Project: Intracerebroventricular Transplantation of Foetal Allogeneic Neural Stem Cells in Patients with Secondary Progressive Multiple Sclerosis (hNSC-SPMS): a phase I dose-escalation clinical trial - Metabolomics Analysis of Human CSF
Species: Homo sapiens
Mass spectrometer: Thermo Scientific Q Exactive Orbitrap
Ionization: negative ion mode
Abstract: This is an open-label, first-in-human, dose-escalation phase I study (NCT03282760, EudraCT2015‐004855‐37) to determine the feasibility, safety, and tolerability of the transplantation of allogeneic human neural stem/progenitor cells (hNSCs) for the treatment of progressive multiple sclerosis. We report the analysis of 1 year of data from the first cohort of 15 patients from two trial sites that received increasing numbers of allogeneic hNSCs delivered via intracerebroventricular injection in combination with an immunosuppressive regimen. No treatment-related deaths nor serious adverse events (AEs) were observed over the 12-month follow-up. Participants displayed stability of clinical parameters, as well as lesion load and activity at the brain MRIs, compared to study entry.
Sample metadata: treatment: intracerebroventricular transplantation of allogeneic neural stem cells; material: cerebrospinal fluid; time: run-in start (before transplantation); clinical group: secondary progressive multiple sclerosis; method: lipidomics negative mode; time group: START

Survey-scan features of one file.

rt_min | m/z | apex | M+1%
4.37 | 173.885 | 2.2e4 | -
4.37 | 361.013 | 1.2e4 | -
4.38 | 225.926 | 5.7e4 | -
4.38 | 222.952 | 1.9e4 | -
4.38 | 503.202 | 1.4e4 | -
4.38 | 704.599 | 1.1e4 | -
4.38 | 209.093 | 1.0e4 | -
4.39 | 311.169 | 9.5e4 | -
4.39 | 1027.896 | 1.6e4 | 77
4.39 | 137.027 | 1.4e4 | -
4.39 | 646.132 | 1.2e4 | -
4.39 | 350.948 | 9.2e3 | -
4.39 | 179.955 | 3.4e4 | -
4.39 | 572.112 | 1.8e4 | -
4.39 | 165.058 | 1.4e4 | -
4.39 | 307.195 | 1.3e4 | -
4.39 | 596.102 | 1.1e4 | -
4.39 | 211.929 | 1.1e4 | -
4.39 | 340.204 | 9.6e3 | -
4.40 | 478.253 | 6.1e4 | -
4.40 | 211.953 | 2.5e4 | -
4.40 | 326.188 | 1.8e4 | -
4.40 | 524.112 | 1.7e4 | -
4.40 | 485.004 | 1.5e4 | -
4.40 | 164.962 | 1.2e4 | -
4.40 | 512.362 | 9.3e3 | -
4.40 | 304.978 | 8.7e3 | -
4.40 | 306.939 | 7.4e3 | -
4.40 | 524.081 | 7.2e3 | -
4.40 | 242.140 | 6.8e3 | -
4.41 | 126.904 | 3.2e4 | -
4.41 | 181.952 | 1.8e4 | -
4.41 | 278.188 | 1.7e4 | -
4.41 | 438.177 | 1.2e4 | -
4.41 | 292.204 | 1.2e4 | -
4.41 | 177.981 | 1.2e4 | -
4.41 | 306.201 | 1.1e4 | -
4.41 | 376.988 | 1.1e4 | -
4.41 | 385.173 | 9.6e3 | -
4.41 | 203.990 | 9.4e3 | -
4.41 | 161.913 | 8.6e3 | -
4.41 | 284.162 | 8.2e3 | -
4.42 | 535.412 | 1.4e4 | -
4.42 | 236.985 | 1.2e4 | -
4.42 | 225.186 | 1.1e4 | -
4.42 | 236.977 | 7.8e3 | -
4.42 | 265.148 | 5.6e4 | -
4.42 | 198.907 | 5.2e4 | -
4.42 | 155.910 | 4.2e4 | -
4.42 | 165.837 | 1.9e4 | -
4.42 | 702.337 | 9.8e3 | -
4.43 | 301.145 | 6.8e4 | -
4.43 | 263.950 | 3.8e4 | -
4.43 | 647.130 | 1.5e4 | -
4.43 | 239.159 | 1.4e4 | -
4.43 | 209.085 | 1.1e4 | -
4.43 | 128.034 | 8.2e3 | -
4.44 | 291.200 | 5.8e4 | -
4.44 | 205.090 | 1.6e4 | -
4.44 | 371.157 | 1.1e4 | -
4.44 | 1098.958 | 1.1e4 | -
4.44 | 512.237 | 1.0e4 | -
4.44 | 331.020 | 9.2e3 | -
4.44 | 206.093 | 8.2e3 | -
4.44 | 241.119 | 8.1e3 | -
4.44 | 186.924 | 8.0e3 | -
4.44 | 184.927 | 6.6e4 | -
4.44 | 240.064 | 3.4e4 | -
4.44 | 673.099 | 1.1e4 | -
4.44 | 243.180 | 9.9e3 | -
4.44 | 367.358 | 8.4e3 | -
4.45 | 447.135 | 2.0e4 | -
4.45 | 478.217 | 1.1e4 | -
4.45 | 245.895 | 1.1e4 | -
4.45 | 159.102 | 9.0e3 | -
4.46 | 387.027 | 4.1e4 | -
4.46 | 582.981 | 1.0e4 | -
4.46 | 200.129 | 9.1e3 | -
4.46 | 135.044 | 9.0e3 | -
4.47 | 297.153 | 4.2e4 | -
4.47 | 273.979 | 2.1e4 | -
4.47 | 200.904 | 1.8e4 | -
4.47 | 330.023 | 9.7e3 | -
4.47 | 243.053 | 8.3e3 | -
4.47 | 242.176 | 5.6e4 | -
4.47 | 501.087 | 1.4e4 | -
4.47 | 214.189 | 8.7e3 | -
4.47 | 297.280 | 8.2e3 | -
4.47 | 490.254 | 8.0e3 | -
4.47 | 220.014 | 7.6e3 | -
4.48 | 277.185 | 9.4e4 | -
4.48 | 152.936 | 2.0e4 | -
4.48 | 168.913 | 1.5e4 | -
4.48 | 146.866 | 1.1e4 | -
4.48 | 289.032 | 9.9e3 | -
4.48 | 720.346 | 7.8e3 | -
4.48 | 187.133 | 6.8e3 | -
4.49 | 477.214 | 3.8e4 | -
4.49 | 501.205 | 3.7e4 | -
4.49 | 463.234 | 2.6e4 | 41
4.49 | 309.175 | 1.3e4 | -
4.49 | 191.983 | 1.2e4 | -
4.49 | 196.842 | 1.2e4 | -
4.49 | 339.327 | 1.1e4 | -
4.49 | 429.124 | 9.8e3 | -
4.49 | 254.221 | 6.9e3 | -
4.50 | 413.155 | 5.9e4 | -
4.50 | 288.996 | 2.4e4 | -
4.50 | 293.180 | 2.4e4 | -
4.50 | 290.969 | 1.1e4 | -
4.50 | 156.102 | 1.0e4 | -
4.50 | 379.004 | 1.0e4 | -
4.50 | 228.111 | 9.2e3 | -
4.50 | 208.109 | 8.7e3 | -
4.50 | 227.140 | 7.8e3 | -
4.50 | 417.192 | 4.6e4 | -
4.50 | 376.185 | 1.9e4 | -
4.50 | 454.172 | 1.5e4 | -
4.50 | 170.910 | 1.1e4 | -
4.50 | 596.102 | 8.5e3 | -
4.51 | 185.093 | 1.2e4 | -
4.51 | 199.097 | 8.3e3 | -
4.51 | 239.140 | 8.1e3 | -
4.51 | 126.055 | 8.0e3 | -
4.52 | 511.234 | 2.6e4 | -
4.52 | 527.256 | 1.5e4 | -
4.52 | 567.006 | 1.4e4 | -
4.53 | 339.200 | 4.7e4 | -
4.53 | 227.108 | 4.3e4 | -
4.53 | 437.209 | 3.5e4 | -
4.53 | 469.030 | 2.3e4 | -
4.53 | 189.861 | 1.7e4 | -
4.53 | 519.297 | 1.6e4 | -
4.53 | 302.148 | 1.5e4 | -
4.53 | 479.256 | 1.3e4 | -
4.53 | 473.219 | 1.0e4 | -
4.53 | 413.222 | 9.4e3 | -
4.53 | 300.044 | 8.7e3 | -
4.53 | 207.139 | 8.3e3 | -
4.53 | 305.216 | 2.2e4 | -
4.53 | 615.297 | 9.9e3 | -
4.53 | 231.143 | 7.3e3 | -
4.54 | 243.899 | 2.6e4 | -
4.54 | 414.158 | 1.9e4 | -
4.54 | 216.880 | 1.1e4 | -
4.54 | 201.113 | 9.3e3 | -
4.54 | 720.347 | 7.9e3 | -
4.55 | 325.185 | 8.3e4 | -
4.55 | 567.297 | 1.8e4 | -
4.55 | 502.209 | 1.3e4 | -
4.55 | 441.253 | 8.6e3 | -
4.55 | 135.044 | 7.7e3 | -
4.55 | 375.182 | 6.8e4 | -
4.55 | 489.249 | 2.5e4 | -
4.55 | 425.277 | 1.1e4 | -
4.55 | 159.102 | 9.4e3 | -
4.55 | 468.289 | 8.7e3 | -
4.56 | 417.323 | 2.1e4 | -
4.56 | 265.947 | 1.4e4 | -
4.56 | 455.202 | 1.2e4 | -
4.57 | 139.006 | 4.0e4 | -
4.57 | 385.173 | 9.4e3 | -
4.57 | 167.090 | 7.8e3 | -
4.57 | 241.156 | 7.5e3 | -
4.57 | 397.245 | 1.6e4 | -
4.57 | 191.857 | 1.2e4 | -
4.57 | 535.409 | 1.1e4 | -
4.57 | 695.300 | 8.8e3 | -
4.57 | 210.124 | 8.5e3 | -
4.57 | 391.192 | 8.1e3 | -
4.58 | 421.187 | 9.6e4 | -
4.58 | 453.169 | 4.2e4 | -
4.58 | 412.162 | 4.0e4 | -
4.58 | 453.205 | 3.1e4 | -
4.58 | 551.033 | 1.8e4 | -
4.58 | 455.165 | 1.7e4 | -
4.58 | 282.252 | 1.1e4 | -
4.58 | 582.378 | 7.9e3 | -
4.58 | 659.324 | 7.6e3 | -
4.58 | 376.297 | 7.0e3 | -
4.59 | 719.344 | 1.6e4 | -
4.59 | 773.634 | 8.9e3 | -
4.59 | 596.102 | 8.7e3 | -
4.59 | 350.948 | 7.9e3 | -
4.59 | 1027.896 | 6.7e3 | -
4.60 | 202.108 | 9.8e3 | -
4.60 | 283.228 | 8.7e3 | -
4.60 | 191.082 | 8.4e3 | -
4.60 | 227.973 | 8.1e3 | -
4.60 | 331.020 | 7.6e3 | -
4.61 | 299.259 | 1.6e4 | -
4.61 | 181.053 | 1.4e4 | -
4.61 | 618.485 | 8.4e3 | -
4.61 | 215.129 | 8.2e3 | -
4.61 | 167.019 | 6.6e3 | -
4.61 | 459.327 | 7.3e3 | -
4.62 | 429.124 | 7.1e3 | -
4.63 | 701.334 | 1.9e4 | 63
4.63 | 649.010 | 1.2e4 | -
4.64 | 422.191 | 2.4e4 | -
